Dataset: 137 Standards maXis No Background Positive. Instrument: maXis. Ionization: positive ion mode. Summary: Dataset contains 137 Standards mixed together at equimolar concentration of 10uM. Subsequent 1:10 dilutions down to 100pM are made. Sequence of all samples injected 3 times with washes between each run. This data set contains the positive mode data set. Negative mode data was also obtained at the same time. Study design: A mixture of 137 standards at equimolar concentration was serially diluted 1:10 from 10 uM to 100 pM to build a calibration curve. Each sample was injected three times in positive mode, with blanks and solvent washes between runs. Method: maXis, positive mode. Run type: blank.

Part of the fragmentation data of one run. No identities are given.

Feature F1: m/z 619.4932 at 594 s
{"mass": [164.986, 179.002, 180.982, 194.996, 195.997, 196.976, 197.012, 198.012, 198.992, 210.992, 213.007, 214.007, 214.987, 229.002, 230.002, 232.997, 247.012, 267.091, 281.107, 601.486, 602.488, 603.488],
 "height": [12, 27, 14, 31, 8, 11, 39, 8, 15, 16, 41, 10, 24, 52, 10, 9, 10, 16, 19, 100, 48, 19]}

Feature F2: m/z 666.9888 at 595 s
{"mass": [115.080, 117.115, 121.014, 137.009, 171.014, 173.152, 181.051, 215.992, 233.206, 241.052, 249.084, 255.227, 371.240, 393.317, 444.398, 513.332, 563.371, 599.514, 601.478, 605.062, 644.578, 664.672],
 "height": [66, 58, 100, 57, 96, 74, 62, 62, 61, 81, 71, 59, 62, 80, 65, 60, 59, 61, 75, 59, 85, 91]}

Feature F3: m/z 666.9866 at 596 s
{"mass": [89.064, 91.052, 115.111, 117.091, 150.135, 152.957, 173.151, 196.978, 231.197, 232.018, 233.182, 297.103, 311.220, 325.316, 387.296, 391.308, 524.410, 601.419, 629.524, 644.608, 658.994, 665.424],
 "height": [32, 37, 85, 47, 36, 32, 100, 32, 61, 32, 40, 33, 36, 32, 33, 40, 35, 39, 47, 33, 38, 98]}

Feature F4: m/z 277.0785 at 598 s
{"mass": [79.965, 85.097, 103.957, 108.972, 119.087, 149.020, 149.099, 151.957, 155.976, 169.969, 171.965, 181.969, 194.007, 196.005, 203.086, 212.017, 214.013, 236.055, 237.052, 238.054, 254.061, 256.063],
 "height": [10, 11, 9, 9, 9, 12, 9, 11, 10, 31, 21, 11, 17, 13, 9, 100, 23, 21, 10, 13, 22, 10]}

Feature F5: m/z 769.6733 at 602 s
{"mass": [89.064, 137.075, 164.985, 179.002, 180.977, 194.996, 197.012, 197.213, 198.989, 200.998, 213.008, 229.003, 230.983, 247.013, 281.109, 283.270, 339.096, 435.290, 733.484, 766.621, 767.634, 769.675],
 "height": [16, 19, 17, 46, 16, 31, 37, 15, 30, 15, 34, 40, 15, 17, 41, 22, 14, 16, 15, 17, 17, 100]}

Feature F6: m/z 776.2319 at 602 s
{"mass": [149.044, 199.003, 223.065, 226.045, 268.980, 281.050, 282.044, 285.012, 286.017, 297.079, 299.064, 341.020, 342.107, 355.070, 356.074, 357.070, 359.028, 360.033, 371.103, 373.084, 429.092, 446.116],
 "height": [14, 15, 44, 17, 15, 18, 14, 49, 22, 15, 56, 19, 13, 100, 27, 32, 26, 33, 32, 21, 18, 13]}

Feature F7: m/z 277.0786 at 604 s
{"mass": [91.057, 108.918, 118.991, 139.001, 145.087, 151.957, 164.011, 169.968, 171.968, 179.960, 194.007, 196.006, 202.051, 212.016, 213.017, 214.014, 219.059, 233.199, 236.056, 254.060, 256.062, 257.058],
 "height": [7, 6, 7, 5, 6, 10, 7, 36, 18, 10, 27, 8, 6, 100, 9, 29, 16, 7, 16, 18, 10, 6]}

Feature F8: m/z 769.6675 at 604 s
{"mass": [129.117, 164.982, 165.011, 179.000, 180.980, 194.999, 197.009, 198.988, 210.987, 213.007, 214.007, 214.989, 229.000, 229.999, 231.012, 247.011, 341.110, 436.279, 532.858, 766.606, 767.607, 769.669],
 "height": [16, 29, 19, 32, 22, 20, 42, 23, 23, 33, 31, 32, 54, 31, 17, 19, 19, 20, 17, 20, 28, 100]}

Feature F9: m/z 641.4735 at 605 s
{"mass": [121.011, 137.008, 164.985, 171.015, 179.002, 180.981, 194.996, 197.010, 198.992, 210.990, 213.006, 214.985, 229.000, 247.011, 267.088, 281.104, 391.303, 601.483, 602.484, 603.484, 604.482, 641.476],
 "height": [15, 12, 13, 13, 23, 13, 25, 24, 13, 23, 31, 21, 35, 11, 13, 25, 19, 100, 70, 24, 13, 22]}

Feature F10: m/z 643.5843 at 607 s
{"mass": [121.014, 137.007, 171.014, 179.001, 194.995, 196.977, 197.011, 198.992, 210.992, 213.005, 214.986, 229.003, 230.000, 247.012, 267.089, 281.106, 283.083, 391.304, 601.483, 602.485, 603.484, 641.472],
 "height": [13, 17, 21, 28, 20, 12, 23, 12, 19, 33, 12, 59, 16, 14, 17, 15, 13, 24, 100, 71, 27, 21]}

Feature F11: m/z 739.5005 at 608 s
{"mass": [149.131, 194.998, 195.999, 197.011, 198.988, 213.010, 229.001, 247.014, 267.093, 281.105, 282.106, 325.084, 325.307, 351.182, 410.166, 425.192, 433.298, 434.298, 435.299, 495.274, 509.300, 579.371],
 "height": [8, 12, 11, 15, 8, 9, 19, 8, 11, 19, 15, 11, 9, 10, 10, 11, 100, 38, 15, 8, 11, 9]}

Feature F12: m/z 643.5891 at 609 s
{"mass": [121.014, 137.009, 153.004, 171.016, 179.002, 180.980, 194.996, 196.976, 197.011, 198.995, 213.007, 214.986, 229.002, 230.005, 247.015, 281.106, 391.306, 601.486, 602.489, 603.488, 641.478, 643.587],
 "height": [14, 18, 14, 35, 22, 23, 38, 16, 21, 27, 33, 22, 62, 15, 21, 19, 18, 100, 51, 34, 19, 12]}

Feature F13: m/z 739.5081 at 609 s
{"mass": [133.108, 149.132, 179.001, 194.998, 197.016, 210.993, 213.010, 228.998, 247.015, 254.997, 267.090, 281.105, 307.213, 308.207, 309.216, 326.093, 351.179, 433.300, 434.299, 435.303, 495.277, 509.279],
 "height": [8, 12, 15, 12, 20, 8, 23, 13, 9, 9, 16, 19, 17, 9, 9, 9, 11, 100, 44, 15, 16, 11]}

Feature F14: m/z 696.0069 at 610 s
{"mass": [81.082, 115.109, 147.119, 149.131, 173.151, 174.157, 185.131, 214.156, 216.977, 230.002, 231.190, 311.300, 369.262, 378.369, 415.064, 429.275, 440.320, 487.322, 602.534, 675.583, 677.480, 693.613],
 "height": [47, 35, 36, 38, 61, 37, 36, 43, 47, 38, 40, 57, 50, 43, 37, 39, 35, 37, 35, 50, 49, 100]}

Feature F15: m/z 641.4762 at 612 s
{"mass": [137.010, 153.002, 171.014, 179.000, 180.981, 194.997, 197.011, 198.990, 210.991, 213.006, 214.986, 229.000, 230.996, 247.014, 263.092, 267.091, 281.104, 391.305, 601.485, 602.486, 603.485, 641.474],
 "height": [20, 14, 40, 35, 15, 37, 36, 18, 22, 53, 29, 68, 14, 26, 14, 17, 21, 23, 100, 64, 41, 37]}

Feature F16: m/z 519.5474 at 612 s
{"mass": [97.096, 107.090, 108.088, 109.098, 123.121, 127.114, 135.087, 141.127, 149.134, 158.079, 165.168, 167.141, 169.161, 171.140, 195.177, 298.350, 320.265, 365.161, 517.322, 517.363, 517.465, 519.549],
 "height": [16, 28, 20, 23, 18, 15, 15, 34, 20, 16, 25, 17, 27, 18, 15, 17, 15, 40, 18, 21, 16, 100]}

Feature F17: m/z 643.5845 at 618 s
{"mass": [137.007, 164.987, 171.014, 179.000, 180.980, 194.996, 197.012, 198.011, 198.989, 210.990, 213.005, 214.988, 229.000, 230.997, 247.014, 267.086, 391.305, 601.482, 602.483, 603.481, 604.480, 641.471],
 "height": [18, 13, 18, 14, 15, 15, 23, 13, 15, 20, 22, 28, 44, 11, 19, 19, 21, 100, 40, 29, 11, 12]}

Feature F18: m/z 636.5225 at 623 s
{"mass": [164.986, 179.006, 180.002, 182.992, 194.996, 196.986, 197.012, 198.991, 210.990, 213.008, 214.990, 229.000, 230.995, 231.025, 247.014, 267.092, 281.105, 283.104, 297.099, 601.486, 602.491, 603.484],
 "height": [8, 12, 7, 9, 15, 9, 31, 13, 24, 31, 9, 31, 8, 14, 10, 14, 11, 10, 8, 100, 42, 16]}

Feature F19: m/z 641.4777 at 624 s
{"mass": [121.014, 153.002, 155.020, 164.983, 171.014, 179.001, 194.995, 197.012, 210.990, 213.007, 214.987, 229.004, 232.998, 247.013, 267.085, 281.105, 391.303, 601.484, 602.485, 603.483, 604.482, 641.478],
 "height": [16, 18, 12, 12, 21, 21, 26, 21, 22, 25, 19, 51, 13, 25, 14, 15, 13, 100, 58, 20, 16, 22]}

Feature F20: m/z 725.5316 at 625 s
{"mass": [98.109, 115.111, 121.104, 137.007, 148.123, 149.129, 173.153, 225.040, 225.197, 227.026, 231.194, 232.202, 348.267, 461.288, 461.329, 573.388, 711.670, 723.461, 723.520, 723.603, 723.984, 725.523],
 "height": [42, 99, 35, 34, 37, 32, 54, 47, 34, 39, 57, 32, 39, 34, 42, 35, 32, 33, 39, 100, 32, 56]}

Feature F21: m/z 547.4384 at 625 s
{"mass": [149.131, 152.024, 193.008, 193.051, 209.048, 210.050, 211.064, 225.040, 275.082, 277.151, 279.192, 293.143, 298.349, 299.344, 381.167, 383.467, 429.278, 461.330, 462.333, 544.375, 545.402, 547.438],
 "height": [16, 20, 16, 34, 100, 45, 28, 14, 14, 14, 17, 20, 30, 13, 13, 13, 14, 17, 21, 13, 20, 18]}

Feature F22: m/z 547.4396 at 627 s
{"mass": [121.101, 137.131, 153.012, 175.095, 193.052, 195.049, 209.047, 212.065, 219.221, 221.121, 248.231, 253.116, 278.151, 281.236, 289.081, 293.139, 294.151, 298.354, 381.153, 461.328, 545.397, 547.439],
 "height": [19, 19, 24, 24, 36, 18, 100, 19, 21, 20, 19, 18, 22, 20, 20, 78, 17, 20, 26, 22, 31, 20]}

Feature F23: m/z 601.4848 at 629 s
{"mass": [164.985, 179.001, 180.001, 180.981, 194.996, 196.976, 197.011, 198.991, 210.991, 213.007, 214.008, 214.986, 229.001, 230.001, 231.002, 232.996, 247.012, 249.079, 267.089, 281.105, 283.085, 601.483],
 "height": [18, 55, 10, 25, 58, 21, 67, 29, 35, 70, 13, 48, 100, 15, 12, 18, 26, 11, 35, 23, 13, 97]}

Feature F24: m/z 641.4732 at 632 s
{"mass": [137.007, 171.011, 178.999, 180.984, 194.994, 197.010, 198.008, 198.992, 213.005, 214.005, 214.984, 223.032, 229.002, 230.994, 267.089, 281.073, 281.102, 283.082, 601.479, 602.487, 603.486, 641.469],
 "height": [13, 12, 26, 14, 15, 15, 18, 30, 21, 12, 29, 14, 43, 14, 15, 17, 18, 12, 100, 43, 26, 16]}

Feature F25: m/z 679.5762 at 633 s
{"mass": [109.100, 122.015, 122.110, 148.129, 149.130, 161.137, 180.993, 190.080, 268.975, 274.990, 275.981, 283.253, 284.258, 312.298, 327.053, 407.302, 510.254, 513.227, 661.441, 676.960, 677.546, 679.578],
 "height": [9, 10, 11, 9, 10, 10, 10, 10, 9, 9, 11, 10, 9, 10, 11, 11, 10, 10, 10, 10, 9, 100]}

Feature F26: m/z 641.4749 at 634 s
{"mass": [153.005, 164.983, 171.016, 180.977, 180.997, 194.998, 197.013, 198.010, 198.992, 210.989, 213.004, 214.983, 217.004, 229.001, 247.013, 267.087, 281.104, 391.308, 601.482, 602.485, 603.488, 641.481],
 "height": [15, 14, 15, 21, 16, 18, 25, 15, 20, 27, 29, 19, 18, 25, 23, 19, 24, 15, 100, 67, 22, 16]}

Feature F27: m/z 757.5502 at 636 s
{"mass": [158.153, 166.110, 177.114, 178.997, 233.004, 238.975, 253.994, 255.001, 255.997, 267.088, 339.088, 341.065, 341.110, 407.194, 426.222, 433.304, 435.282, 509.294, 510.288, 743.497, 743.535, 755.549],
 "height": [54, 44, 43, 44, 48, 45, 43, 81, 62, 63, 65, 60, 91, 63, 49, 54, 42, 100, 62, 48, 50, 82]}

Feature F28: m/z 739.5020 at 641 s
{"mass": [81.071, 147.122, 149.134, 194.998, 230.002, 233.170, 249.087, 256.970, 258.039, 266.086, 267.089, 281.106, 307.217, 331.002, 351.183, 366.352, 409.180, 433.298, 434.299, 435.301, 649.511, 737.498],
 "height": [14, 28, 21, 30, 27, 13, 12, 14, 12, 15, 26, 28, 13, 12, 12, 13, 12, 100, 68, 23, 12, 13]}

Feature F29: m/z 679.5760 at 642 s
{"mass": [149.128, 153.003, 185.091, 211.205, 238.961, 254.954, 254.999, 270.003, 283.253, 284.245, 309.275, 311.038, 339.093, 340.102, 373.290, 494.290, 597.840, 602.486, 665.464, 677.368, 677.574, 679.580],
 "height": [12, 16, 13, 12, 11, 11, 25, 13, 13, 11, 11, 10, 19, 11, 11, 11, 11, 11, 14, 11, 11, 100]}

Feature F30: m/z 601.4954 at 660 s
{"mass": [164.987, 179.005, 180.003, 180.984, 195.000, 196.980, 197.015, 198.994, 210.994, 213.010, 214.009, 214.990, 215.989, 229.005, 233.000, 247.015, 267.094, 268.093, 281.111, 283.091, 297.109, 601.495],
 "height": [19, 58, 16, 34, 70, 22, 67, 32, 56, 54, 18, 42, 16, 82, 14, 31, 41, 16, 21, 25, 17, 100]}

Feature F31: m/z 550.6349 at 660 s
{"mass": [93.070, 121.102, 163.179, 196.003, 196.056, 209.051, 211.026, 246.200, 283.037, 287.156, 293.139, 294.311, 298.346, 319.339, 336.192, 382.159, 385.240, 491.311, 502.554, 547.493, 548.293, 550.638],
 "height": [10, 7, 10, 7, 12, 19, 12, 10, 7, 9, 7, 10, 8, 11, 6, 7, 7, 7, 7, 13, 7, 100]}

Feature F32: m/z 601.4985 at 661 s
{"mass": [164.988, 179.007, 180.006, 180.985, 195.000, 196.979, 197.017, 198.016, 198.996, 210.995, 213.011, 214.011, 214.991, 215.989, 229.008, 230.987, 247.017, 267.095, 268.099, 281.111, 283.092, 601.496],
 "height": [32, 54, 22, 35, 68, 24, 71, 17, 24, 36, 73, 20, 39, 25, 100, 18, 31, 23, 18, 17, 17, 99]}

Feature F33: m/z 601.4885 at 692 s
{"mass": [164.983, 179.002, 180.982, 182.994, 194.997, 195.999, 196.974, 197.013, 198.989, 210.993, 213.008, 214.005, 214.986, 229.002, 230.003, 232.999, 247.013, 267.090, 281.106, 283.086, 297.096, 601.489],
 "height": [23, 52, 43, 15, 73, 35, 28, 57, 46, 45, 85, 14, 48, 84, 43, 17, 47, 50, 28, 16, 15, 100]}

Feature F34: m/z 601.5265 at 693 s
{"mass": [179.013, 180.992, 181.013, 195.010, 196.012, 196.988, 197.026, 198.028, 199.006, 201.004, 211.008, 213.021, 214.023, 215.005, 217.013, 229.019, 231.016, 233.016, 247.029, 267.109, 281.127, 601.524],
 "height": [55, 37, 22, 27, 21, 48, 74, 25, 33, 18, 34, 67, 20, 34, 17, 100, 19, 22, 24, 18, 22, 85]}

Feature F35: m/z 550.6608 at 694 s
{"mass": [109.115, 145.115, 149.146, 154.096, 194.197, 209.063, 210.064, 212.083, 219.233, 287.322, 298.361, 314.360, 342.196, 382.191, 408.473, 484.407, 509.552, 513.378, 541.847, 548.525, 548.643, 550.667],
 "height": [8, 9, 9, 10, 8, 8, 9, 7, 8, 6, 8, 9, 9, 7, 8, 10, 8, 7, 13, 6, 8, 100]}

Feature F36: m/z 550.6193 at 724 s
{"mass": [88.024, 95.087, 109.101, 140.021, 184.164, 213.164, 223.063, 263.185, 268.973, 299.353, 331.181, 421.490, 430.681, 476.289, 499.507, 508.262, 543.997, 547.070, 547.487, 548.493, 548.603, 550.618],
 "height": [6, 5, 7, 6, 5, 5, 6, 4, 4, 4, 4, 5, 7, 3, 4, 4, 4, 4, 5, 6, 4, 100]}

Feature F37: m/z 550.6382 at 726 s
{"mass": [109.101, 133.087, 152.066, 216.932, 238.050, 240.159, 245.123, 256.060, 283.208, 298.350, 299.350, 301.251, 381.108, 391.339, 422.384, 423.379, 502.229, 547.498, 548.353, 548.466, 548.541, 550.637],
 "height": [6, 7, 8, 6, 6, 9, 7, 5, 6, 8, 6, 5, 5, 8, 7, 5, 10, 5, 6, 7, 7, 100]}

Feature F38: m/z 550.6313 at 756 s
{"mass": [95.089, 122.101, 159.122, 183.118, 195.131, 294.288, 297.342, 298.355, 299.357, 342.264, 381.163, 393.387, 463.284, 471.540, 492.334, 497.096, 547.200, 547.502, 547.605, 548.391, 548.531, 550.634],
 "height": [7, 6, 9, 6, 6, 7, 7, 4, 7, 6, 5, 4, 4, 5, 5, 8, 4, 5, 4, 4, 5, 100]}

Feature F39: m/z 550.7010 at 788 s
{"mass": [107.096, 149.152, 254.239, 256.896, 323.350, 343.189, 383.277, 410.257, 411.357, 425.980, 452.130, 455.424, 480.508, 484.049, 491.566, 543.711, 547.412, 548.645, 548.685, 550.701],
 "height": [5, 6, 5, 3, 3, 4, 5, 3, 4, 5, 4, 5, 5, 4, 5, 4, 4, 5, 2, 100]}

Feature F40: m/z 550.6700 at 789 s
{"mass": [70.021, 94.081, 141.161, 165.168, 246.984, 272.850, 293.304, 298.370, 302.088, 362.911, 369.202, 381.181, 427.432, 452.672, 491.346, 511.385, 534.497, 542.329, 547.532, 547.634, 548.602, 550.672],
 "height": [7, 8, 12, 10, 8, 7, 10, 9, 8, 7, 6, 9, 9, 6, 10, 8, 9, 8, 10, 6, 6, 100]}

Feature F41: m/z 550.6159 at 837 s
{"mass": [97.018, 125.137, 143.076, 177.120, 188.115, 212.027, 245.216, 254.936, 296.333, 298.340, 299.344, 345.979, 447.950, 511.308, 531.489, 541.628, 544.498, 547.360, 548.565, 548.602, 548.653, 550.616],
 "height": [1, 2, 1, 1, 1, 2, 1, 1, 1, 6, 2, 1, 1, 1, 2, 1, 1, 1, 1, 2, 1, 100]}

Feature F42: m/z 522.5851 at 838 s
{"mass": [123.117, 124.118, 200.092, 208.780, 225.089, 228.953, 262.124, 268.292, 270.312, 277.327, 334.960, 418.844, 482.243, 493.195, 514.460, 519.377, 519.434, 519.473, 520.424, 520.477, 520.556, 522.587],
 "height": [9, 6, 6, 6, 7, 7, 6, 9, 7, 8, 6, 6, 6, 7, 6, 8, 10, 11, 13, 6, 6, 100]}
